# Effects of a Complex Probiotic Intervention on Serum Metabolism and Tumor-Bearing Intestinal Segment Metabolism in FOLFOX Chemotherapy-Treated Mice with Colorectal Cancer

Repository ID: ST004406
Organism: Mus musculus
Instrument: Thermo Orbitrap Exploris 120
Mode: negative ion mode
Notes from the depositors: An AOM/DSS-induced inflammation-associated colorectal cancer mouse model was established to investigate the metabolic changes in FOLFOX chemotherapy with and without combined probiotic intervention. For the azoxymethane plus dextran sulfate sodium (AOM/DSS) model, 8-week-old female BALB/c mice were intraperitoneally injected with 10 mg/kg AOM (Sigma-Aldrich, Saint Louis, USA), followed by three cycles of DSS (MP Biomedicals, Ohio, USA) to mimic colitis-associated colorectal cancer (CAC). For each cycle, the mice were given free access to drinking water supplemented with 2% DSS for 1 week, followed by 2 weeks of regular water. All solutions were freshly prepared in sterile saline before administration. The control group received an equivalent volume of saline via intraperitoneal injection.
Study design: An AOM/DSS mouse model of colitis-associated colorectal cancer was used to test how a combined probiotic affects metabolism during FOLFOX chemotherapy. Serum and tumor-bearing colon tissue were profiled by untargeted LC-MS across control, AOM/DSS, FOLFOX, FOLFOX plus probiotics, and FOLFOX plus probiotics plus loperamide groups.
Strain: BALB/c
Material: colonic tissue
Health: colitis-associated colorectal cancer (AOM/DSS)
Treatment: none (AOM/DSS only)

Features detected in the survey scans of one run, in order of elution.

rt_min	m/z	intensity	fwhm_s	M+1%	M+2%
1.72	154.050	2.9e5	10	-	-
1.72	83.025	2.5e5	27	-	-
1.72	819.538	2.5e5	3	-	-
1.72	465.284	2.4e5	5	-	-
1.72	687.545	2.4e5	3	-	-
1.72	862.530	2.3e5	3	53	-
1.72	81.949	1.9e5	3	-	-
1.72	835.511	1.9e5	3	-	-
1.72	795.493	1.9e5	3	-	-
1.72	807.602	1.7e5	3	-	-
1.72	140.986	1.3e5	24	-	-
1.72	861.536	1.3e5	3	-	-
1.72	504.294	1.2e5	4	-	-
1.72	122.024	8.3e4	19	-	-
1.73	762.540	8.5e5	4	-	-
1.73	630.374	5.8e5	3	-	-
1.73	159.056	5.7e5	9	-	-
1.73	735.519	4.6e5	4	62	-
1.73	803.588	3.7e5	4	60	-
1.73	114.019	3.1e5	41	-	-
1.73	633.350	2.3e5	3	-	-
1.73	506.359	2.2e5	3	-	-
1.73	441.089	1.4e5	8	-	-
1.73	590.381	1.3e5	3	-	-
1.73	616.469	1.3e5	3	-	-
1.73	903.591	1.3e5	3	-	-
1.73	195.810	1.0e5	25	-	-
1.73	98.031	8.7e4	15	-	-
1.74	569.355	9.3e5	4	32	-
1.74	747.563	8.5e5	4	46	-
1.74	542.336	4.3e5	3	-	-
1.74	750.539	3.3e5	4	-	-
1.74	813.540	3.1e5	3	-	-
1.74	174.992	1.9e5	23	-	-
1.74	119.016	1.8e5	27	-	-
1.74	723.518	1.8e5	3	-	-
1.74	179.037	1.7e5	28	-	-
1.74	544.332	1.6e5	5	-	-
1.74	157.994	1.5e5	27	-	-
1.74	164.071	1.3e5	25	-	-
1.74	203.029	9.4e4	18	-	-
1.75	629.319	1.1e6	3	32	9
1.75	110.975	9.8e5	4	-	-
1.75	516.344	9.7e5	3	31	-
1.75	578.299	8.5e5	3	-	-
1.75	374.075	5.4e5	4	-	-
1.75	577.322	3.4e5	3	-	-
1.75	628.322	3.1e5	3	-	-
1.75	218.005	2.8e5	19	-	-
1.75	504.344	2.7e5	3	-	-
1.75	574.346	2.0e5	3	-	-
1.75	608.388	1.6e5	3	-	-
1.75	103.039	1.5e5	12	-	-
1.75	455.177	1.2e5	3	-	-
1.75	325.054	1.2e5	7	-	-
1.75	149.045	1.0e5	14	-	-
1.76	327.092	8.1e5	13	-	-
1.76	552.365	7.4e5	3	-	-
1.76	566.344	5.3e5	3	-	-
1.76	604.323	5.2e5	3	-	-
1.76	555.340	5.0e5	3	-	-
1.76	733.547	4.6e5	3	-	-
1.76	606.373	3.9e5	3	-	-
1.76	99.006	3.5e5	21	-	-
1.76	138.055	3.5e5	4	-	-
1.76	646.367	3.5e5	3	-	-
1.76	893.552	3.3e5	3	50	-
1.76	929.515	2.5e5	4	-	-
1.76	183.027	2.4e5	13	-	-
1.76	933.545	1.6e5	3	-	-
1.76	641.354	1.4e5	4	-	-
1.77	582.373	1.1e6	3	35	-
1.77	142.025	4.4e5	49	-	-
1.77	585.351	4.0e5	3	-	-
1.77	897.584	2.7e5	3	-	-
1.77	553.324	2.5e5	3	-	-
1.77	187.040	1.3e5	4	-	-
1.77	931.528	1.0e5	3	-	-
1.78	549.290	1.2e6	3	-	-
1.78	526.294	1.1e6	4	-	-
1.78	562.349	1.1e6	3	38	-
1.78	620.351	9.5e5	3	32	-
1.78	562.290	9.2e5	3	-	-
1.78	177.990	9.0e5	24	-	-
1.78	583.335	7.0e5	3	-	-
1.78	565.264	6.9e5	3	-	-
1.78	577.359	6.2e5	3	-	-
1.78	636.325	5.9e5	3	-	-
1.78	867.536	4.9e5	3	62	-
1.78	88.004	4.0e5	30	-	-
1.78	622.330	2.8e5	3	-	-
1.78	590.314	2.6e5	3	-	-
1.78	626.302	2.6e5	3	-	-
1.78	642.275	2.5e5	3	-	-
1.78	872.566	2.3e5	3	-	-
1.78	371.242	2.1e5	4	-	-
1.78	550.349	2.1e5	3	-	-
1.78	219.174	2.1e5	49	-	-
1.78	434.238	1.9e5	5	-	-
1.78	639.301	1.9e5	3	-	-
1.78	72.009	1.5e5	35	-	-
1.78	206.020	1.4e5	39	-	-
1.78	364.123	1.1e5	7	-	-
1.79	907.528	9.7e5	4	49	-
1.79	727.411	8.7e5	3	33	-
1.79	656.337	3.3e5	3	-	-
1.79	485.090	3.2e5	10	-	-
1.79	638.437	3.1e5	3	-	-
1.79	1004.620	2.2e5	4	-	-
1.79	878.495	1.7e5	3	-	-
1.79	161.035	1.4e5	40	-	-
1.79	113.024	1.4e5	30	-	-
1.79	269.248	1.1e5	126	-	-
1.80	911.559	1.1e6	3	41	-
1.80	725.396	1.0e6	3	49	-
1.80	547.274	9.6e5	3	-	-
1.80	563.248	6.8e5	3	-	-
1.80	654.322	6.0e5	3	32	-
1.80	947.583	5.1e5	2	-	-
1.80	843.536	4.5e5	3	-	-
1.80	98.171	4.5e5	3	-	-
1.80	562.222	4.4e5	3	-	-
1.80	949.599	4.1e5	3	-	-
1.80	473.116	3.7e5	6	-	-
1.80	640.344	2.6e5	3	-	-
1.80	124.040	1.5e5	16	-	-
1.80	248.034	1.2e5	7	-	-
1.80	113.035	9.4e4	11	-	-
1.81	98.506	8.0e5	3	-	-
1.81	581.319	5.1e5	3	-	-
1.81	484.279	5.0e5	3	-	-
1.81	604.308	3.5e5	3	-	-
1.81	520.258	3.5e5	5	-	-
1.81	967.547	3.4e5	3	-	-
1.81	636.422	3.4e5	3	-	-
1.81	536.230	3.2e5	4	-	-
1.81	620.285	3.1e5	3	-	-
1.81	152.995	3.0e5	6	-	-
1.81	979.604	2.9e5	3	-	-
1.81	536.334	2.8e5	3	-	-
1.81	652.307	2.7e5	3	-	-
1.81	532.299	2.6e5	3	-	-
1.81	104.034	2.6e5	11	-	-
1.81	978.589	2.6e5	3	-	-
1.81	179.032	2.6e5	14	-	-
1.81	513.292	2.3e5	3	-	-
1.81	854.495	1.8e5	4	-	-
1.81	367.098	1.7e5	27	-	-
1.81	201.112	1.4e5	3	-	-
1.81	423.153	1.4e5	3	-	-
1.81	392.118	1.3e5	5	-	-
1.81	417.320	1.0e5	9	-	-
1.81	148.040	1.0e5	17	-	-
1.81	166.014	1.0e5	7	-	-
1.83	871.527	9.4e5	3	56	-
1.83	557.318	8.4e5	3	-	-
1.83	502.290	6.1e5	3	-	-
1.83	915.621	5.8e5	3	-	-
1.83	542.285	5.2e5	3	-	-
1.83	957.625	4.8e5	3	-	-
1.83	805.499	4.6e5	3	-	-
1.83	596.285	2.2e5	3	-	-
1.83	350.057	2.0e5	17	-	-
1.83	190.017	1.9e5	5	-	-
1.83	166.062	1.7e5	49	-	-
1.83	879.499	1.6e5	4	-	-
1.83	221.154	1.5e5	15	-	-
1.83	112.003	1.4e5	35	-	-
1.83	227.066	1.1e5	4	-	-
1.83	347.108	1.1e5	9	-	-
1.84	95.280	6.7e5	3	-	-
1.84	921.567	6.5e5	3	-	-
1.84	536.207	6.3e5	3	-	-
1.84	855.499	6.2e5	3	77	-
1.84	102.027	5.9e5	14	-	-
1.84	781.499	5.1e5	3	-	-
1.84	523.277	4.6e5	3	-	-
1.84	626.293	3.4e5	2	-	-
1.84	488.089	3.2e5	5	-	-
1.84	95.392	3.1e5	3	-	-
1.84	610.405	2.6e5	3	-	-
1.84	558.258	2.6e5	3	-	-
1.84	830.494	2.5e5	4	-	-
1.84	545.258	1.7e5	3	-	-
1.84	209.045	1.7e5	29	-	-
1.84	236.104	1.6e5	20	-	-
1.84	308.000	1.4e5	5	-	-
1.84	97.040	1.4e5	30	-	-
1.84	242.175	1.2e5	7	-	-
1.84	83.013	1.1e5	12	-	-
1.84	146.024	9.5e4	6	-	-
1.84	270.108	9.1e4	11	-	-
1.85	458.264	7.1e5	3	27	-
1.85	628.307	6.8e5	3	32	-
1.85	608.390	6.7e5	3	-	-
1.85	73.029	6.2e5	51	-	-
1.85	626.343	5.5e5	3	-	-
1.85	578.293	4.9e5	3	31	-
1.85	594.270	4.6e5	3	-	-
1.85	494.240	4.5e5	3	-	-
1.85	193.001	3.6e5	19	-	-
1.85	258.054	3.5e5	14	-	-
1.85	510.213	3.1e5	3	-	-
1.85	92.726	2.7e5	3	-	-
1.85	356.170	2.4e5	16	-	-
1.85	294.178	2.4e5	15	-	-
1.85	616.260	2.2e5	3	-	-
1.85	158.060	1.9e5	27	-	-
1.85	106.041	1.9e5	28	-	-
1.85	112.040	1.8e5	19	-	-
1.85	95.025	1.8e5	33	-	-
1.85	194.056	1.5e5	45	-	-
1.85	512.211	1.3e5	3	-	-
1.85	92.837	1.3e5	3	-	-
1.85	557.294	1.2e5	3	-	-
1.85	99.021	1.2e5	7	-	-
1.85	233.154	1.1e5	35	-	-
1.86	614.329	7.7e5	4	33	-
1.86	806.496	5.9e5	5	-	-
1.86	832.508	5.2e5	5	-	-
1.86	510.318	4.9e5	3	-	-
1.86	808.509	4.6e5	5	-	-
1.86	612.314	4.4e5	3	-	-
1.86	144.030	3.4e5	45	-	-
1.86	777.573	2.6e5	3	-	-
1.86	109.040	2.2e5	19	-	-
1.86	98.028	1.6e5	5	-	-
1.86	250.144	1.3e5	41	-	-
1.86	119.034	1.2e5	15	-	-
1.87	152.023	9.5e5	3	-	-
1.87	250.950	6.8e5	5	-	-
1.87	602.345	6.2e5	3	-	-
1.87	606.375	5.1e5	3	-	-
1.87	622.442	4.1e5	3	-	-
1.87	985.658	3.9e5	3	-	-
1.87	233.029	3.7e5	7	-	-
1.87	779.589	3.4e5	3	-	-
1.87	782.498	2.8e5	5	-	-
1.87	616.344	1.8e5	3	-	-
1.88	108.020	1.2e6	4	-	-
1.88	664.378	1.1e6	3	-	-
1.88	680.351	7.3e5	3	-	-
1.88	560.328	7.2e5	3	-	-
1.88	621.386	5.8e5	3	-	-
1.88	508.338	5.7e5	3	-	-
1.88	666.357	3.1e5	5	-	-
1.88	604.358	3.0e5	3	-	-
1.88	208.984	1.5e5	5	-	-
1.88	113.024	9.7e4	3	-	-
1.89	596.427	7.9e5	3	-	-
1.89	171.040	5.2e5	7	-	-
1.89	831.499	3.2e5	3	-	-
1.89	784.509	2.1e5	3	-	-
1.89	158.988	2.0e5	31	-	-
1.89	272.070	1.9e5	7	-	-
1.89	203.999	1.5e5	5	-	-
1.89	127.051	1.4e5	3	-	-
1.90	786.526	1.2e6	4	53	-
1.90	419.105	1.0e6	3	-	-
1.90	788.418	8.3e5	3	-	-
1.90	853.430	7.5e5	3	44	-
1.90	441.087	7.0e5	2	-	-
1.90	409.083	6.4e5	3	-	-
1.90	594.411	5.4e5	3	-	-
1.90	730.376	5.1e5	4	-	-
1.90	506.323	5.1e5	3	-	-
1.90	425.061	5.1e5	3	-	-
1.90	289.054	4.9e5	2	-	-
1.90	807.499	3.4e5	5	-	-
1.90	325.031	3.4e5	12	-	-
1.90	335.065	2.3e5	7	-	-
1.90	392.032	2.2e5	17	-	-
1.90	161.913	1.4e5	16	-	-
1.90	72.993	1.4e5	52	-	-
1.90	241.045	1.1e5	26	-	-
1.91	556.321	8.8e5	3	-	-
1.91	530.299	8.5e5	3	-	-
1.91	841.186	8.2e5	3	31	-
1.91	1093.478	6.7e5	3	-	-
1.91	235.108	6.6e5	4	-	-
1.91	325.106	6.5e5	4	-	-
1.91	1052.464	5.2e5	3	-	-
1.91	798.379	4.8e5	3	-	-
1.91	366.104	4.6e5	3	-	-
1.91	972.442	3.7e5	3	-	-
1.91	646.356	3.5e5	3	-	-
1.91	760.511	1.8e5	4	-	-
1.91	847.196	1.5e5	3	-	-
1.91	609.084	1.3e5	5	-	-
1.91	227.066	1.0e5	9	-	-
1.91	253.039	8.4e4	19	-	-
1.92	825.214	1.1e6	3	30	-
1.92	135.032	9.1e5	4	-	-
1.92	1071.311	6.7e5	3	58	-
1.92	592.396	3.2e5	3	-	-
1.92	632.340	2.6e5	3	-	-
1.92	363.187	2.2e5	3	-	-
1.92	874.416	2.0e5	3	-	-
1.92	280.066	1.9e5	5	-	-
1.92	839.208	1.8e5	3	-	-
1.92	1093.294	1.6e5	3	-	-
1.92	293.149	1.4e5	6	-	-
1.94	352.123	5.7e5	4	-	-
1.94	987.672	2.8e5	3	-	-
1.94	552.328	2.8e5	3	-	-
1.94	599.403	2.6e5	5	-	-
1.94	281.050	2.5e5	5	-	-
1.94	321.050	2.5e5	9	-	-
1.94	439.094	2.3e5	7	-	-
1.94	455.071	2.1e5	7	-	-
1.95	746.371	1.1e6	3	-	-
1.95	492.344	8.8e5	3	22	-
1.95	265.118	7.4e5	4	-	-
1.95	494.359	6.6e5	3	-	-
1.95	620.129	6.5e5	5	-	-
1.95	636.102	5.1e5	6	34	-
1.95	179.055	4.3e5	5	-	-
1.95	453.164	3.1e5	3	-	-
1.95	469.104	3.0e5	3	-	-
1.95	231.035	2.8e5	10	-	-
1.95	647.162	2.8e5	3	-	-
1.95	904.182	2.2e5	5	-	-
1.95	597.302	2.1e5	8	-	-
1.95	485.086	2.1e5	7	-	-
1.95	888.208	2.0e5	4	-	-
1.95	189.055	1.9e5	4	-	-
1.95	658.085	1.8e5	11	-	-
1.95	210.037	1.6e5	5	-	-
1.95	307.033	1.5e5	3	-	-
1.95	360.112	1.5e5	3	-	-
1.95	612.386	1.3e5	3	-	-
1.95	282.082	1.1e5	5	-	-
1.96	171.027	1.1e6	7	6	-
1.96	215.139	9.4e5	3	-	-
1.96	476.276	8.6e5	3	19	-
1.96	217.011	6.6e5	4	-	-
1.96	247.012	5.7e5	10	-	-
1.96	772.424	5.7e5	3	-	-
1.96	567.340	4.9e5	2	-	-
1.96	552.365	4.4e5	3	-	-
1.96	174.001	3.6e5	8	-	-
1.96	261.045	3.3e5	5	-	-
1.96	171.014	3.2e5	10	-	-
1.96	291.056	2.7e5	3	-	-
1.96	390.168	2.2e5	3	-	-
1.96	438.124	2.0e5	3	-	-
1.96	115.021	1.4e5	5	-	-
1.96	477.061	1.2e5	7	-	-
1.96	642.113	1.1e5	9	-	-
1.96	413.289	9.5e4	13	-	-
1.96	400.072	9.0e4	13	-	-
1.97	811.419	1.2e6	3	46	-
1.97	490.328	6.5e5	3	-	-
1.97	516.321	5.7e5	3	-	-
1.97	542.340	4.5e5	5	-	-
1.97	277.023	3.1e5	4	-	-
1.97	273.127	2.8e5	3	-	-
1.97	1079.499	2.0e5	3	-	-
1.97	415.305	9.4e4	12	-	-
1.98	720.356	1.1e6	3	-	-
1.98	145.050	3.1e5	4	-	-
1.98	537.254	2.6e5	3	-	-
1.98	293.113	2.3e5	3	-	-
1.98	553.228	1.9e5	2	-	-
1.98	189.975	1.8e5	7	-	-
1.98	241.092	1.6e5	3	-	-
1.98	249.077	1.5e5	5	-	-
1.98	487.235	1.2e5	3	-	-
1.98	267.232	9.4e4	9	-	-
1.99	526.349	1.2e6	3	-	-
1.99	549.290	9.3e5	3	-	-
1.99	527.308	9.0e5	3	-	-
1.99	565.264	6.2e5	3	-	-
1.99	546.315	4.1e5	3	-	-
1.99	541.325	4.0e5	3	-	-
1.99	1000.472	3.7e5	3	-	-
1.99	576.326	3.4e5	3	-	-
1.99	529.324	3.4e5	3	-	-
1.99	754.374	3.3e5	3	-	-
1.99	746.409	1.9e5	3	-	-
1.99	275.056	1.2e5	5	-	-
1.99	461.088	9.2e4	5	-	-
1.99	182.988	8.5e4	10	-	-
1.99	343.002	8.4e4	7	-	-
2.00	190.051	8.4e5	7	-	-
2.00	450.297	3.0e5	3	-	-
2.00	380.140	1.0e5	3	-	-
2.01	501.293	8.4e5	3	-	-
2.01	520.300	3.8e5	3	-	-
2.01	240.098	3.0e5	5	-	-
2.01	728.359	2.6e5	3	-	-
2.01	303.093	2.0e5	5	-	-
2.01	393.198	1.4e5	4	-	-
2.01	249.987	1.3e5	8	-	-
2.01	234.009	1.1e5	7	-	-
2.01	370.021	9.7e4	10	-	-
2.01	158.938	8.6e4	7	-	-
2.01	372.077	8.3e4	10	-	-
2.01	268.030	8.3e4	18	-	-
2.02	368.023	1.2e6	14	-	-
